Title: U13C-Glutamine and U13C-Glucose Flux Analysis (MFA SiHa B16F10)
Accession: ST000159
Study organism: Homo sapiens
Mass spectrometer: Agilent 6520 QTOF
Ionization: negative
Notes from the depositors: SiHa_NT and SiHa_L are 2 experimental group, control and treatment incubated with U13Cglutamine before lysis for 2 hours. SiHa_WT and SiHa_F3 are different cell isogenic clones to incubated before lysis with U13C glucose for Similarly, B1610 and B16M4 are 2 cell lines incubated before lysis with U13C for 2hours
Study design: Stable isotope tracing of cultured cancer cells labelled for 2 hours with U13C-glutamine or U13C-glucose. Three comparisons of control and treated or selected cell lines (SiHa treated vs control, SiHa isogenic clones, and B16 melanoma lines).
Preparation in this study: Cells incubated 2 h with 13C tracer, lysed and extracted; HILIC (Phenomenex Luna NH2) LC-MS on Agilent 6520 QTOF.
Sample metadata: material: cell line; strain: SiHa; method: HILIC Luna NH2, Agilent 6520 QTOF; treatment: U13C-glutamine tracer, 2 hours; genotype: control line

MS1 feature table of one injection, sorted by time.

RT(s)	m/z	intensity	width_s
1616	592.329	1.1e3	17
1617	390.964	1.4e3	167
1617	491.295	1.1e3	17
1617	254.954	1.0e3	8
1617	633.364	1.0e3	15
1618	701.377	1.6e3	15
1618	445.287	1.2e3	20
1618	476.298	1.2e3	15
1618	671.361	1.1e3	19
1618	621.341	1.0e3	16
1619	268.156	1.7e3	15
1619	673.363	1.2e3	10
1619	304.171	1.1e3	19
1619	727.384	1.1e3	11
1619	618.344	1.1e3	17
1620	285.047	2.6e3	85
1620	518.853	1.8e3	4
1620	519.328	1.5e3	53
1620	171.140	1.1e3	30
1620	423.271	1.1e3	55
1620	635.357	1.1e3	44
1621	194.906	2.9e3	5
1621	699.386	2.0e3	33
1621	345.015	2.0e3	46
1621	715.381	1.3e3	19
1621	404.229	1.2e3	18
1621	446.271	1.1e3	14
1621	687.368	1.1e3	17
1621	391.233	1.0e3	6
1622	705.991	1.7e3	17
1622	196.996	1.5e3	17
1622	448.268	1.5e3	89
1622	418.250	1.5e3	45
1622	669.372	1.3e3	27
1622	659.362	1.2e3	16
1622	474.288	1.1e3	14
1623	194.938	3.3e3	5
1623	413.828	2.1e3	33
1623	581.363	1.7e3	43
1623	609.353	1.3e3	28
1623	685.366	1.2e3	36
1623	592.326	1.1e3	32
1624	625.356	1.1e3	11
1624	314.878	1.1e3	17
1624	626.341	1.0e3	25
1625	673.370	1.4e3	8
1625	315.254	1.3e3	19
1625	175.956	1.1e3	54
1625	477.293	1.0e3	9
1625	518.847	1.0e3	14
1625	729.381	1.0e3	7
1626	432.263	2.6e3	76
1626	473.289	2.0e3	83
1626	390.253	1.6e3	16
1626	644.357	1.1e3	12
1626	657.352	1.0e3	24
1627	236.177	3.0e3	19
1627	607.382	2.5e3	43
1627	617.352	1.5e3	28
1627	737.365	1.2e3	17
1627	363.202	1.1e3	5
1627	651.355	1.0e3	14
1628	192.070	2.0e3	110
1628	404.234	1.7e3	26
1628	406.243	1.6e3	11
1628	176.930	1.6e3	16
1628	717.386	1.2e3	32
1628	120.037	1.1e3	12
1629	349.024	2.8e3	21
1629	475.302	2.3e3	68
1629	427.002	2.3e3	21
1629	330.993	2.3e3	65
1629	199.170	1.7e3	26
1629	345.013	1.6e3	41
1629	462.273	1.3e3	18
1629	483.298	1.1e3	13
1630	447.278	2.2e3	10
1630	380.975	1.4e3	40
1630	489.293	1.3e3	24
1630	465.285	1.2e3	29
1630	735.370	1.1e3	9
1630	434.281	1.1e3	23
1630	494.294	1.1e3	12
1630	500.656	1.1e3	17
1630	689.375	1.0e3	9
1631	408.991	2.1e3	23
1631	701.385	1.4e3	34
1631	509.310	1.0e3	9
1631	450.282	9.9e2	18
1632	449.289	3.1e3	59
1632	253.021	2.9e3	145
1632	447.275	2.5e3	73
1632	461.290	2.4e3	61
1632	459.307	2.3e3	52
1632	304.170	1.7e3	59
1632	494.966	1.5e3	27
1632	444.971	1.4e3	21
1632	645.360	1.3e3	19
1632	700.383	1.1e3	42
1632	269.211	1.0e3	14
